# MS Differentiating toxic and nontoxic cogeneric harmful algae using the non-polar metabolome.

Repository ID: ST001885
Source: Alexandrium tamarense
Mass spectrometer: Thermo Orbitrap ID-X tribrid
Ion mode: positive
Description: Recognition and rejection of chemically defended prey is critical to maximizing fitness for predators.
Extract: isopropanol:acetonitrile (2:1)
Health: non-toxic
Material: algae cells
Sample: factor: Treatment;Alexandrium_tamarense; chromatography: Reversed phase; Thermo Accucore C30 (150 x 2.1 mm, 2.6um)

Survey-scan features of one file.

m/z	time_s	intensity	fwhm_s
800.531	173	5.8e5	4
1060.694	173	5.6e5	2
746.558	173	4.9e5	3
624.462	173	4.8e5	4
1002.595	173	4.1e5	6
257.190	173	3.8e5	3
792.825	173	3.8e5	4
1851.243	173	3.2e5	6
688.536	173	2.2e6	4
744.541	173	2.1e6	3
870.609	173	1.8e6	5
340.357	173	1.7e6	3
850.560	173	1.6e6	5
173.448	173	1.1e6	4
985.659	173	7.1e5	4
984.577	173	6.1e5	8
712.515	173	5.8e5	5
751.478	173	5.6e5	4
635.467	173	5.6e5	4
1583.028	173	3.9e5	4
828.563	173	2.8e5	5
988.599	174	2.4e6	4
766.583	174	1.3e6	3
812.512	174	1.0e6	8
984.656	174	6.5e5	4
815.532	174	5.6e5	6
840.640	174	4.3e5	2
810.588	174	4.0e5	8
930.540	174	3.8e5	3
694.504	174	3.5e5	11
902.614	174	2.8e5	3
908.625	175	1.1e6	3
1750.036	175	9.7e5	6
807.445	175	8.2e5	6
726.552	175	5.5e5	3
776.233	175	4.9e5	3
754.604	175	3.4e5	3
811.516	175	3.3e5	2
975.667	175	2.7e6	3
788.567	175	9.2e5	3
